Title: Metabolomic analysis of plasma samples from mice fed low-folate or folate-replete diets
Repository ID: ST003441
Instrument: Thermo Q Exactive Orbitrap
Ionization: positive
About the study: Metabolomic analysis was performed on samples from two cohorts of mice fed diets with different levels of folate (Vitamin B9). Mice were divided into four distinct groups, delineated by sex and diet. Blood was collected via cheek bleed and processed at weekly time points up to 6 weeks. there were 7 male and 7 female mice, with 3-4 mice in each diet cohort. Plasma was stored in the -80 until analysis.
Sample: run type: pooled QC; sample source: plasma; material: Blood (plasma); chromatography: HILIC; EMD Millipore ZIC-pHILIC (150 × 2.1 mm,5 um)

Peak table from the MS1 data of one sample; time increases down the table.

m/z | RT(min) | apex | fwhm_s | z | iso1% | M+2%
272.980 | 10.18 | 1.2e5 | 8 | - | - | -
233.915 | 10.20 | 9.8e5 | 82 | - | - | -
270.101 | 10.20 | 3.5e5 | 11 | - | - | -
131.107 | 10.20 | 2.2e5 | 91 | - | - | -
744.537 | 10.21 | 5.1e5 | 7 | - | - | -
212.106 | 10.21 | 3.7e5 | 52 | - | - | -
276.196 | 10.21 | 3.5e5 | 241 | - | - | -
166.071 | 10.21 | 3.3e5 | 17 | - | - | -
237.911 | 10.21 | 2.1e5 | 52 | - | - | -
813.681 | 10.21 | 1.6e5 | 9 | - | - | -
970.589 | 10.21 | 1.2e5 | 7 | - | - | -
87.399 | 10.21 | 9.4e4 | 7 | - | - | -
235.913 | 10.23 | 8.7e5 | 85 | - | - | -
853.370 | 10.23 | 3.3e5 | 15 | - | - | -
781.761 | 10.23 | 2.9e5 | 17 | - | - | -
803.289 | 10.23 | 2.8e5 | 18 | - | - | -
199.181 | 10.23 | 1.1e5 | 19 | - | - | -
710.877 | 10.25 | 2.2e5 | 8 | - | - | -
205.118 | 10.25 | 2.1e5 | 7 | - | - | -
708.514 | 10.25 | 1.9e5 | 9 | - | - | -
148.935 | 10.25 | 1.4e5 | 5 | - | - | -
204.931 | 10.25 | 1.4e5 | 7 | - | - | -
131.118 | 10.25 | 1.4e5 | 11 | - | - | -
853.496 | 10.27 | 3.8e5 | 13 | - | - | -
145.986 | 10.27 | 2.5e5 | 94 | - | - | -
104.103 | 10.27 | 2.4e5 | 11 | - | - | -
259.092 | 10.27 | 1.8e5 | 7 | - | - | -
679.924 | 10.27 | 1.7e5 | 8 | - | - | -
139.050 | 10.27 | 1.5e5 | 43 | - | - | -
758.940 | 10.27 | 1.3e5 | 9 | - | - | -
260.070 | 10.29 | 2.4e5 | 12 | - | - | -
277.116 | 10.29 | 1.3e5 | 7 | - | - | -
314.075 | 10.31 | 4.8e5 | 11 | - | - | -
679.968 | 10.31 | 4.7e5 | 8 | - | - | -
329.005 | 10.31 | 2.8e5 | 53 | - | - | -
263.160 | 10.31 | 2.7e5 | 25 | - | - | -
320.083 | 10.31 | 2.3e5 | 12 | - | - | -
758.717 | 10.31 | 2.2e5 | 19 | - | - | -
234.025 | 10.31 | 2.1e5 | 7 | - | - | -
751.597 | 10.31 | 1.5e5 | 11 | - | - | -
136.048 | 10.31 | 1.4e5 | 6 | - | - | -
744.964 | 10.31 | 1.3e5 | 20 | - | - | -
175.083 | 10.31 | 1.3e5 | 5 | - | - | -
216.015 | 10.33 | 3.1e5 | 11 | - | - | -
853.621 | 10.33 | 3.0e5 | 19 | - | - | -
781.864 | 10.33 | 2.3e5 | 8 | - | - | -
237.996 | 10.33 | 2.0e5 | 7 | - | - | -
100.076 | 10.33 | 1.8e5 | 43 | - | - | -
714.375 | 10.33 | 1.2e5 | 14 | - | - | -
142.098 | 10.33 | 1.1e5 | 23 | - | - | -
104.111 | 10.35 | 4.6e5 | 13 | - | - | -
182.085 | 10.35 | 3.1e5 | 13 | - | - | -
188.056 | 10.35 | 3.0e5 | 9 | - | - | -
803.467 | 10.35 | 2.9e5 | 11 | - | - | -
104.079 | 10.35 | 2.8e5 | 8 | - | - | -
233.150 | 10.35 | 2.4e5 | 11 | - | - | -
104.112 | 10.35 | 2.2e5 | 8 | - | - | -
257.149 | 10.35 | 2.1e5 | 46 | - | - | -
290.020 | 10.35 | 2.0e5 | 7 | - | - | -
142.050 | 10.35 | 1.9e5 | 8 | - | - | -
74.060 | 10.35 | 1.5e5 | 50 | - | - | -
288.119 | 10.35 | 1.3e5 | 7 | - | - | -
164.085 | 10.35 | 1.3e5 | 37 | - | - | -
196.040 | 10.35 | 1.3e5 | 11 | - | - | -
192.033 | 10.37 | 6.2e5 | 15 | - | - | -
104.110 | 10.37 | 5.0e5 | 11 | - | - | -
327.127 | 10.37 | 4.2e5 | 11 | - | - | -
227.064 | 10.37 | 3.0e5 | 10 | - | - | -
750.199 | 10.37 | 2.9e5 | 15 | - | - | -
714.423 | 10.37 | 1.7e5 | 8 | - | - | -
676.173 | 10.37 | 1.6e5 | 9 | - | - | -
142.086 | 10.37 | 1.1e5 | 20 | - | - | -
125.090 | 10.37 | 1.1e5 | 21 | - | - | -
146.027 | 10.39 | 3.1e5 | 17 | - | - | -
104.135 | 10.39 | 2.3e5 | 13 | - | - | -
710.739 | 10.39 | 2.0e5 | 15 | - | - | -
105.113 | 10.39 | 1.4e5 | 11 | - | - | -
164.067 | 10.39 | 1.3e5 | 27 | - | - | -
423.183 | 10.39 | 1.3e5 | 11 | - | - | -
176.067 | 10.41 | 8.6e5 | 10 | - | - | -
245.113 | 10.41 | 6.9e5 | 14 | - | - | -
744.631 | 10.41 | 4.5e5 | 13 | - | - | -
759.191 | 10.41 | 2.2e5 | 13 | - | - | -
212.109 | 10.41 | 1.5e5 | 20 | - | - | -
162.998 | 10.41 | 1.2e5 | 7 | - | - | -
125.107 | 10.41 | 1.1e5 | 17 | - | - | -
332.156 | 10.43 | 4.2e5 | 12 | - | - | -
157.097 | 10.43 | 3.8e5 | 13 | - | - | -
750.440 | 10.43 | 2.4e5 | 12 | - | - | -
679.836 | 10.43 | 2.3e5 | 10 | - | - | -
803.407 | 10.43 | 2.3e5 | 21 | - | - | -
265.112 | 10.43 | 2.2e5 | 26 | - | - | -
968.473 | 10.43 | 1.5e5 | 11 | - | - | -
246.145 | 10.43 | 1.1e5 | 8 | - | - | -
715.806 | 10.45 | 1.9e5 | 12 | - | - | -
251.054 | 10.45 | 1.3e5 | 17 | - | - | -
191.066 | 10.45 | 1.0e5 | 6 | - | - | -
128.071 | 10.45 | 9.3e4 | 8 | - | - | -
203.053 | 10.47 | 2.0e5 | 39 | - | - | -
910.329 | 10.47 | 1.8e5 | 12 | - | - | -
323.181 | 10.47 | 1.6e5 | 10 | - | - | -
746.680 | 10.49 | 1.3e5 | 11 | - | - | -
781.662 | 10.49 | 1.3e5 | 11 | - | - | -
744.535 | 10.51 | 2.8e5 | 17 | - | - | -
683.177 | 10.51 | 2.0e5 | 17 | - | - | -
193.095 | 10.51 | 1.3e5 | 15 | - | - | -
128.954 | 10.53 | 3.8e5 | 26 | - | - | -
123.040 | 10.53 | 3.1e5 | 87 | - | - | -
262.151 | 10.53 | 2.5e5 | 12 | - | - | -
405.199 | 10.53 | 2.1e5 | 32 | - | - | -
853.966 | 10.53 | 1.9e5 | 8 | - | - | -
203.223 | 10.53 | 1.5e5 | 18 | - | - | -
228.196 | 10.55 | 3.3e5 | 233 | - | - | -
853.369 | 10.55 | 2.7e5 | 24 | - | - | -
744.821 | 10.55 | 1.5e5 | 10 | - | - | -
445.165 | 10.55 | 1.4e5 | 23 | - | - | -
261.121 | 10.55 | 1.1e5 | 14 | - | - | -
204.134 | 10.55 | 1.1e5 | 12 | - | - | -
803.290 | 10.57 | 3.0e5 | 20 | - | - | -
710.783 | 10.57 | 2.6e5 | 6 | - | - | -
681.902 | 10.57 | 2.3e5 | 10 | - | - | -
681.857 | 10.57 | 1.7e5 | 7 | - | - | -
758.828 | 10.57 | 1.5e5 | 15 | - | - | -
853.557 | 10.59 | 2.6e5 | 19 | - | - | -
257.074 | 10.59 | 2.0e5 | 10 | - | - | -
331.147 | 10.59 | 1.9e5 | 10 | - | - | -
391.960 | 10.59 | 1.6e5 | 25 | - | - | -
255.065 | 10.59 | 1.5e5 | 7 | - | - | -
284.121 | 10.61 | 6.8e5 | 11 | - | - | -
291.155 | 10.61 | 5.9e5 | 12 | - | - | -
314.123 | 10.61 | 3.4e5 | 12 | - | - | -
231.098 | 10.61 | 3.2e5 | 14 | - | - | -
759.191 | 10.61 | 2.9e5 | 21 | - | - | -
284.995 | 10.61 | 2.1e5 | 13 | - | - | -
102.091 | 10.61 | 1.3e5 | 7 | - | - | -
194.118 | 10.63 | 3.0e5 | 142 | - | - | -
853.432 | 10.63 | 2.4e5 | 11 | - | - | -
265.009 | 10.63 | 1.9e5 | 9 | - | - | -
759.529 | 10.63 | 1.5e5 | 12 | - | - | -
164.008 | 10.63 | 1.4e5 | 8 | - | - | -
369.351 | 10.63 | 1.1e5 | 14 | - | - | -
758.775 | 10.65 | 3.1e5 | 9 | - | - | -
236.073 | 10.65 | 3.1e5 | 32 | - | - | -
121.966 | 10.65 | 3.0e5 | 104 | - | - | -
353.192 | 10.65 | 2.4e5 | 9 | - | - | -
527.159 | 10.65 | 1.7e5 | 14 | - | - | -
247.129 | 10.65 | 1.6e5 | 8 | - | - | -
151.984 | 10.65 | 1.2e5 | 8 | - | - | -
295.150 | 10.67 | 9.5e5 | 11 | - | - | -
271.027 | 10.67 | 7.7e5 | 12 | - | - | -
232.140 | 10.67 | 7.7e5 | 14 | - | - | -
267.020 | 10.67 | 5.4e5 | 12 | - | - | -
278.987 | 10.67 | 3.5e5 | 12 | - | - | -
759.415 | 10.67 | 3.3e5 | 21 | - | - | -
142.026 | 10.67 | 2.3e5 | 13 | - | - | -
683.374 | 10.67 | 2.1e5 | 26 | - | - | -
251.041 | 10.67 | 2.1e5 | 9 | - | - | -
287.001 | 10.67 | 1.7e5 | 6 | - | - | -
396.916 | 10.67 | 1.5e5 | 38 | - | - | -
247.034 | 10.67 | 1.4e5 | 8 | - | - | -
233.161 | 10.67 | 1.2e5 | 17 | - | - | -
248.042 | 10.67 | 1.2e5 | 7 | - | - | -
97.991 | 10.67 | 1.2e5 | 20 | - | - | -
87.399 | 10.67 | 1.1e5 | 14 | - | - | -
190.993 | 10.69 | 6.9e5 | 8 | - | - | -
298.137 | 10.71 | 3.5e5 | 8 | - | - | -
854.091 | 10.71 | 2.6e5 | 18 | - | - | -
147.113 | 10.71 | 2.3e5 | 12 | - | - | -
232.165 | 10.71 | 2.0e5 | 11 | - | - | -
683.576 | 10.73 | 2.0e5 | 8 | - | - | -
219.134 | 10.75 | 6.7e5 | 7 | - | - | -
247.140 | 10.75 | 4.5e5 | 7 | - | - | -
308.091 | 10.77 | 6.2e5 | 32 | - | - | -
221.077 | 10.77 | 3.3e5 | 9 | - | - | -
150.027 | 10.77 | 1.6e5 | 53 | - | - | -
704.577 | 10.77 | 1.5e5 | 20 | - | - | -
813.618 | 10.79 | 3.0e5 | 44 | - | - | -
750.441 | 10.79 | 1.7e5 | 7 | - | - | -
300.891 | 10.79 | 1.6e5 | 5 | - | - | -
822.909 | 10.79 | 1.5e5 | 17 | - | - | -
752.203 | 10.81 | 2.0e5 | 9 | - | - | -
813.682 | 10.83 | 1.6e5 | 17 | - | - | -
778.945 | 10.85 | 2.8e5 | 18 | - | - | -
800.494 | 10.85 | 2.4e5 | 11 | - | - | -
803.347 | 10.85 | 2.2e5 | 9 | - | - | -
254.939 | 10.85 | 1.9e5 | 12 | - | - | -
176.962 | 10.87 | 9.6e5 | 19 | - | - | -
755.524 | 10.87 | 4.7e5 | 9 | - | - | -
256.928 | 10.87 | 4.2e5 | 15 | - | - | -
380.858 | 10.87 | 3.8e5 | 35 | - | - | -
278.910 | 10.87 | 3.7e5 | 20 | - | - | -
772.581 | 10.87 | 2.4e5 | 12 | - | - | -
438.842 | 10.87 | 2.1e5 | 9 | - | - | -
336.894 | 10.89 | 4.6e5 | 14 | - | - | -
416.860 | 10.89 | 3.2e5 | 9 | - | - | -
735.802 | 10.91 | 5.1e5 | 6 | - | - | -
223.075 | 10.93 | 3.3e5 | 9 | - | - | -
358.876 | 10.93 | 3.2e5 | 15 | - | - | -
683.574 | 10.95 | 1.6e5 | 6 | - | - | -
100.112 | 10.97 | 2.0e5 | 8 | - | - | -
